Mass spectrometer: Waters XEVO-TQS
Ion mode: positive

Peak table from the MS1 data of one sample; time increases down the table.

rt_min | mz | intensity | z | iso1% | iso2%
5.08 | 85.075 | 3.7e6 | - | - | -
5.08 | 112.149 | 3.5e6 | - | - | -
5.10 | 142.743 | 7.0e6 | - | - | -
5.10 | 143.191 | 5.8e6 | - | - | -
5.10 | 261.345 | 3.9e6 | - | - | -
5.10 | 177.242 | 3.4e6 | - | - | -
5.10 | 148.888 | 2.7e6 | - | - | -
5.10 | 183.195 | 2.6e6 | - | - | -
5.10 | 172.698 | 2.5e6 | - | - | -
5.10 | 195.164 | 2.5e6 | - | - | -
5.11 | 128.086 | 7.1e6 | - | - | -
5.11 | 55.952 | 4.1e6 | - | - | -
5.11 | 182.555 | 3.5e6 | - | - | -
5.11 | 115.797 | 3.5e6 | - | - | -
5.11 | 111.829 | 3.3e6 | - | - | -
5.11 | 112.213 | 3.2e6 | - | - | -
5.11 | 143.383 | 3.0e6 | - | - | -
5.11 | 126.230 | 2.7e6 | - | - | -
5.13 | 128.022 | 7.1e6 | - | - | -
5.13 | 260.513 | 6.6e6 | - | - | -
5.13 | 261.217 | 6.6e6 | - | - | -
5.13 | 143.319 | 4.4e6 | - | - | -
5.13 | 84.819 | 4.1e6 | - | - | -
5.13 | 84.883 | 4.0e6 | - | - | -
5.13 | 84.755 | 3.7e6 | - | - | -
5.13 | 157.209 | 3.3e6 | - | - | -
5.13 | 144.536 | 3.2e6 | - | - | -
5.13 | 111.765 | 3.2e6 | - | - | -
5.13 | 111.637 | 3.1e6 | - | - | -
5.13 | 144.856 | 2.8e6 | - | - | -
5.13 | 278.498 | 2.7e6 | - | - | -
5.15 | 127.830 | 7.0e6 | - | - | -
5.15 | 127.958 | 6.3e6 | - | - | -
5.15 | 128.214 | 6.2e6 | - | - | -
5.15 | 260.449 | 5.9e6 | - | - | -
5.15 | 55.568 | 3.6e6 | - | - | -
5.15 | 84.691 | 3.5e6 | - | - | -
5.15 | 110.421 | 3.1e6 | - | - | -
5.15 | 143.447 | 3.0e6 | - | - | -
5.15 | 240.031 | 2.9e6 | - | - | -
5.15 | 183.387 | 2.7e6 | - | - | -
5.15 | 125.910 | 2.6e6 | - | - | -
5.16 | 184.603 | 3.9e6 | - | - | -
5.16 | 183.067 | 3.7e6 | - | - | -
5.16 | 96.660 | 3.3e6 | - | - | -
5.16 | 159.193 | 3.3e6 | - | - | -
5.16 | 148.824 | 2.4e6 | - | - | -
5.16 | 98.324 | 2.4e6 | - | - | -
5.18 | 122.198 | 4.1e6 | - | - | -
5.18 | 138.839 | 3.8e6 | - | - | -
5.18 | 238.431 | 3.7e6 | - | - | -
5.18 | 279.266 | 3.7e6 | - | - | -
5.18 | 141.399 | 3.1e6 | - | - | -
5.20 | 182.683 | 4.7e6 | - | - | -
5.20 | 239.455 | 4.3e6 | - | - | -
5.20 | 166.745 | 4.0e6 | - | - | -
5.20 | 55.888 | 3.6e6 | - | - | -
5.20 | 198.428 | 3.5e6 | - | - | -
5.21 | 239.391 | 5.8e6 | - | - | -
5.21 | 199.324 | 3.2e6 | - | - | -
5.21 | 172.570 | 3.0e6 | - | - | -
5.23 | 167.129 | 3.9e6 | - | - | -
5.23 | 172.634 | 3.3e6 | - | - | -
5.23 | 148.952 | 2.9e6 | - | - | -
5.25 | 56.080 | 3.7e6 | - | - | -
5.25 | 115.925 | 3.6e6 | - | - | -
5.25 | 185.051 | 3.5e6 | - | - | -
5.25 | 157.209 | 3.5e6 | - | - | -
5.25 | 85.139 | 3.2e6 | - | - | -
5.25 | 184.923 | 3.0e6 | - | - | -
5.25 | 176.602 | 3.0e6 | - | - | -
5.25 | 123.414 | 2.5e6 | - | - | -
5.25 | 216.861 | 2.4e6 | - | - | -
5.26 | 142.487 | 5.0e6 | - | - | -
5.26 | 148.504 | 4.0e6 | - | - | -
5.26 | 138.455 | 2.8e6 | - | - | -
5.26 | 97.236 | 2.6e6 | - | - | -
5.26 | 117.461 | 2.6e6 | - | - | -
5.26 | 125.974 | 2.5e6 | - | - | -
5.28 | 184.987 | 3.8e6 | - | - | -
5.28 | 184.731 | 3.6e6 | - | - | -
5.28 | 182.043 | 2.1e6 | - | - | -
5.28 | 177.306 | 2.1e6 | - | - | -
5.30 | 141.207 | 2.6e6 | - | - | -
5.31 | 149.080 | 3.2e6 | - | - | -
5.31 | 170.650 | 2.9e6 | - | - | -
5.31 | 148.696 | 2.7e6 | - | - | -
5.33 | 97.492 | 3.1e6 | - | - | -
5.35 | 144.216 | 4.3e6 | - | - | -
5.35 | 143.703 | 3.8e6 | - | - | -
5.35 | 121.558 | 3.6e6 | - | - | -
5.35 | 176.730 | 3.3e6 | - | - | -
5.35 | 173.338 | 2.8e6 | - | - | -
5.35 | 216.541 | 2.2e6 | - | - | -
5.36 | 198.492 | 4.5e6 | - | - | -
5.36 | 141.079 | 4.3e6 | - | - | -
5.36 | 124.758 | 4.0e6 | - | - | -
5.36 | 121.622 | 3.9e6 | - | - | -
5.36 | 124.630 | 3.4e6 | - | - | -
5.36 | 98.260 | 3.3e6 | - | - | -
